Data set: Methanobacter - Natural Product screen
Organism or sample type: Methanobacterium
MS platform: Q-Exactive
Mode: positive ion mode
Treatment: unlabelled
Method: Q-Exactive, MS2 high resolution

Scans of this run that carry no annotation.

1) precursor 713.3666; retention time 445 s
177.0885	110
207.0991	157
261.1070	90
291.1173	34
337.1594	999
367.1704	430
369.1861	286
383.2019	60
399.1966	117
413.2123	107
651.3300	58

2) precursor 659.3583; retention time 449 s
163.0729	158
177.0886	786
207.0992	999
223.1306	38
237.1097	58
239.1253	68
253.1408	100
283.1512	213

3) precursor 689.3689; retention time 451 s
163.0730	133
177.0885	764
207.0992	999
237.1097	49
239.1254	98
253.1409	154
283.1512	263
331.2090	43

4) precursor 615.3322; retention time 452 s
163.0729	294
165.0887	44
177.0886	717
191.0657	999
195.0992	34
207.0992	746
237.1097	46
239.1254	241
253.1410	456
269.1356	108
283.1513	319
319.1494	80
327.1845	267
345.1956	947
363.2060	34

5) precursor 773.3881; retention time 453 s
177.0885	166
207.0993	168
293.1331	31
305.1330	34
337.1597	999
367.1709	296
369.1860	211
397.1814	696
429.2076	156
711.3519	56

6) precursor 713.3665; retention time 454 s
177.0883	84
207.0990	73
261.1068	58
337.1590	999
367.1699	34
369.1857	389
651.3297	118

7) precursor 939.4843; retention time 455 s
249.1068	114
293.1327	434
325.1591	643
337.1590	999
563.2775	79
639.3297	69

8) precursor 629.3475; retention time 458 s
59.0496	43
91.9268	37
163.0728	319
177.0884	999
207.0990	907
208.0960	46
209.1146	39
237.1096	44
239.1252	102
249.1069	34
253.1407	110
283.1510	291

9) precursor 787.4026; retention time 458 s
177.0883	418
207.0990	448
221.1148	94
275.1224	31
305.1326	106
337.1593	999
351.1756	95
367.1703	433
381.1860	202
383.2016	85
413.2122	83
787.4042	34

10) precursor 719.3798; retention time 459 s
163.0727	91
177.0884	666
207.0990	999
209.1147	32
223.1304	77
237.1095	146
239.1250	49
253.1407	237
269.1354	44
283.1509	413
313.1613	34

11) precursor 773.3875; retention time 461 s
82.0313	32
94.9438	32
128.0895	34
142.0813	44
150.8891	39
177.0883	189
184.9402	32
188.0029	33
207.0990	67
230.7843	39
242.2891	35
252.1421	34
253.1407	41
276.3461	42
282.6927	38
283.1506	41
312.9730	34
337.1593	999
367.1703	758
369.1858	289
371.1683	41
384.4386	42
397.1810	690
399.1966	373
409.4794	39
429.6815	34
496.1336	34
518.1411	45
518.7216	35
545.3273	35
562.9657	33
602.6693	36
715.6394	43
718.0135	36
753.8890	38
761.1714	45

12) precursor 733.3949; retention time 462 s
177.0884	699
207.0990	999
253.1407	108
283.1510	288
329.1928	64

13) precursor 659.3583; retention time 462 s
163.0727	154
177.0883	955
207.0990	999
239.1251	50
253.1406	86
269.1353	31
283.1508	217

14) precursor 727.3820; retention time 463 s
177.0885	148
207.0991	133
261.1070	42
337.1594	999
351.1758	80
369.1859	37
383.2017	439
413.2119	36
427.2275	45
651.3302	51
665.3462	152

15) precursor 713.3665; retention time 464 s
305.1328	33
337.1594	999
367.1704	455
369.1860	183

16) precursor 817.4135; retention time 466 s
76.0846	46
78.0895	38
89.9427	36
103.0295	38
103.0857	45
108.0486	42
120.0985	36
177.0884	681
191.0654	39
192.0495	36
207.0990	359
221.1149	70
227.2115	44
248.1916	41
275.1226	46
283.1509	67
305.1327	158
313.7415	42
323.8796	41
337.1593	999
367.1700	64
381.1861	78
397.1807	579
411.1962	49
413.2120	83
416.6879	47
426.1669	42
501.6788	37
579.0777	38
624.0296	38
633.1214	41
646.1314	52
688.2939	45
688.3839	43
749.0527	41
786.5750	38

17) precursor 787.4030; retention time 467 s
144.0620	33
177.0881	906
204.2212	36
207.0987	999
251.1242	36
253.1403	63
261.0788	38
283.1506	319
293.1461	36
337.1588	882
351.1744	36
374.0980	35
381.1855	147
383.2006	51
398.6729	37
416.1504	34
416.4995	35
420.4685	37
435.7490	33
456.1669	34
456.4292	38
467.9279	40
533.7469	35
575.1726	33
584.8828	35
593.3289	35
600.4267	36
604.0468	33
610.4408	33
612.2072	33
622.2534	41
629.1242	35
666.0825	33
679.5309	33
732.0565	39
775.5494	42

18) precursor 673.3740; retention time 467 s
163.0725	32
177.0882	999
207.0988	945
253.1404	82
283.1506	194
329.1926	38

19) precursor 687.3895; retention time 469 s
177.0882	999
207.0987	694
221.0781	144
237.1093	61
253.1406	128
283.1506	128
297.1298	36
329.1925	32

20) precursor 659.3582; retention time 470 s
163.0729	64
177.0885	783
207.0992	999
239.1253	36
253.1408	85
283.1511	285

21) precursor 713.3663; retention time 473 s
177.0883	90
207.0988	63
337.1590	999
367.1700	426
369.1857	259
399.1961	92

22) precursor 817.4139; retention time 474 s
150.0785	30
153.0234	31
177.0883	825
193.8715	42
207.0990	999
223.0090	30
253.1404	57
268.7053	37
283.1508	381
294.1165	39
301.1610	37
305.1324	35
313.1269	33
321.0611	32
322.1247	37
324.7595	33
337.1589	662
351.1749	36
366.1334	31
366.8948	30
367.1699	155
378.6501	32
381.1859	179
383.2012	42
398.1047	32
413.2125	35
457.4405	34
460.0154	35
468.5278	34
524.1019	36
532.5178	31
533.3138	32
539.8577	36
599.1334	36
622.4227	31
764.6832	38

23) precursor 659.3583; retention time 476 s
163.0728	188
177.0885	999
207.0991	964
237.1097	31
239.1254	58
253.1408	82
269.1354	38
283.1511	218

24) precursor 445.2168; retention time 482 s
96.9333	30
177.0885	999
193.1198	99
207.0991	507
223.1307	92
253.1408	32
339.9885	30
349.7983	32
373.1984	33
422.0469	30
430.0683	32
445.2204	124

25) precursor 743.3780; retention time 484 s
207.0990	75
305.1327	66
307.1483	31
337.1595	237
367.1706	999
369.1859	32
397.1813	87
399.1968	277

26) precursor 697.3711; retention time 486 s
337.1591	999
351.1753	214
369.1859	64
383.2016	130

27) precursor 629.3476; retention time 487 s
70.8841	53
92.9870	54
134.0127	54
140.9572	57
162.1458	58
163.0726	258
177.0884	999
182.9821	61
184.1741	59
207.0990	864
253.1405	68
261.9894	65
265.2722	71
282.9528	63
283.1508	373
312.1299	62
320.3220	72
340.7381	60
367.2593	63
377.7784	60
397.7162	62
406.4420	71
459.6578	62
487.0549	79
492.4929	62
567.6154	72
603.3914	67
606.3176	70

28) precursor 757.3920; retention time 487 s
177.0883	889
207.0989	656
221.1147	81
253.1406	50
261.1067	53
283.1508	140
305.1326	121
310.1478	239
335.1434	41
337.1591	999
349.1596	52
351.1752	69
353.1671	41
367.1701	231
369.1858	225
381.1858	252
383.2015	80
399.1964	100
413.2117	154
443.2223	74
622.3036	68
695.3556	68
757.3934	99

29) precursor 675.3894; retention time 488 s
59.0496	42
93.0744	35
151.8356	37
164.0708	41
177.0884	999
178.0857	111
178.0918	316
207.0990	847
208.0961	123
208.1023	400
232.1249	38
240.1790	40
253.1410	56
265.0373	37
283.1508	135
284.1544	130
285.1551	38
302.7455	36
306.2876	37
320.2712	39
320.7856	36
381.4059	35
382.4446	36
391.4050	37
395.1324	36
402.9999	37
446.0547	39
455.4536	34
461.7436	35
480.8202	52
511.8123	34
562.1299	45
567.3184	50
593.8632	34
602.3893	39
628.7232	39

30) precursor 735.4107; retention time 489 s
177.0884	755
207.0990	999
253.1406	55
283.1509	326

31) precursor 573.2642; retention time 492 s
89.0598	130
145.1225	38
177.0884	127
277.1379	43
321.1281	74
337.1592	999
353.1544	38
397.1812	126
517.2018	31
573.2659	40

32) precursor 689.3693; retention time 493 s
71.9958	44
89.0597	53
97.1012	45
101.0598	42
103.0092	48
114.9185	42
120.1222	43
131.1459	45
154.0937	46
159.8360	48
163.0729	200
166.0745	49
168.0826	46
177.0884	999
184.8531	42
203.2566	53
207.0990	942
239.1251	52
253.1408	58
256.7325	44
280.1917	42
283.1511	359
316.9687	45
348.6628	53
358.8793	48
384.2944	50
390.2268	42
390.7876	43
440.8340	52
456.4188	45
475.9738	47
477.3713	46
489.5322	48
616.8283	46
623.3438	48
646.2078	48

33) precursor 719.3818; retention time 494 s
91.9282	63
140.1573	68
146.1156	67
163.0728	106
165.8584	71
175.9911	65
177.0885	999
182.2360	64
207.0990	940
210.8451	62
252.3021	74
259.7784	77
267.8512	73
283.1508	446
310.0935	70
327.1333	65
347.7643	71
350.7821	68
377.0619	66
397.0694	80
401.9860	72
423.6612	74
429.1376	84
453.4837	62
467.3970	70
519.6183	79
527.0295	71
544.2894	69
551.1741	76
633.0027	78
641.7510	72
686.6469	77
690.0309	76
694.5043	77

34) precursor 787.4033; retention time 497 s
177.0880	891
186.0151	45
207.0985	999
221.1142	184
253.1398	152
261.1062	94
280.1369	52
283.1501	239
290.3335	46
305.1320	96
310.1471	330
337.1585	769
340.1586	62
349.1591	66
367.1693	491
369.1845	199
381.1849	303
397.1794	77
399.1955	66
411.1958	78
413.2115	125
426.0361	48
429.2064	65
522.4321	46
536.7261	46
544.5965	48
586.2173	54
619.7013	45
677.7530	46
677.9061	45
695.3556	65
698.3752	45
722.2245	45
756.4229	45
782.2419	45
787.4028	89

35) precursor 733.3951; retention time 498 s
177.0882	881
207.0987	999
253.1403	117
283.1505	330
329.1925	83

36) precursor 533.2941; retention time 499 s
177.0881	122
207.0986	52
337.1587	999
369.1853	234
533.2936	136

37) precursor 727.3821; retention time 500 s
79.0135	39
91.8597	41
95.9203	43
110.0092	40
177.0881	148
177.0933	41
178.2141	43
224.0624	42
255.9322	42
256.9101	41
272.8698	38
279.7458	39
284.1226	46
299.0209	42
305.3217	40
337.1586	999
351.1750	445
351.3367	46
357.1669	47
367.1697	621
369.1854	49
381.1855	280
383.2009	260
399.0791	52
423.8864	44
432.9998	46
436.8640	44
447.2091	40
461.3537	39
466.8145	40
493.9832	40
522.8075	45
585.5160	45
627.7695	42
634.1040	47
639.7344	45

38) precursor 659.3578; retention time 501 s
82.0115	46
89.0596	51
92.9401	48
96.0287	50
127.8420	50
162.8276	46
163.0724	90
164.1538	44
177.0881	782
200.7892	43
203.1542	43
207.0986	999
219.0994	51
219.9770	44
229.1101	46
240.7612	46
240.9467	46
246.0997	48
253.1400	49
269.1348	72
283.1505	236
308.0775	50
314.6922	48
351.3395	51
384.8952	56
388.9708	46
411.6991	51
416.4333	50
456.2404	54
482.2626	56
521.5499	51
530.7682	48
569.2505	51
576.6715	57
594.9446	50
641.3069	60

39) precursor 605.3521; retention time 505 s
82.0066	19
99.8728	21
100.0372	20
102.0758	21
133.1010	22
147.1015	20
151.0725	19
162.9613	21
163.0725	23
163.2131	18
177.0882	104
193.9146	19
200.9466	18
207.0986	19
221.9067	20
253.1404	23
263.1363	44
297.0955	23
301.0688	20
305.8333	20
314.1537	20
321.3934	20
335.1934	139
335.3300	24
363.0448	18
401.7161	19
433.1480	21
467.0244	19
488.0683	22
495.4827	23
496.8783	20
553.1766	19
553.1893	21
561.6376	22
588.4293	23
605.3519	999

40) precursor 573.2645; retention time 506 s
59.0495	222
76.9247	44
129.1206	46
135.0824	41
148.8591	41
163.0026	43
163.0726	47
175.9138	43
176.8290	49
177.0881	239
193.8981	46
194.7955	47
197.0571	183
207.0989	281
222.1222	83
225.7797	42
230.1393	42
267.9329	42
277.1376	160
281.1352	41
283.1509	43
298.3308	51
307.1482	75
320.3478	45
324.1512	45
337.1590	999
341.7064	43
367.1107	54
378.4071	46
398.4077	44
398.9640	44
444.2083	68
456.4706	55
528.0807	43
565.1506	46
573.2644	96
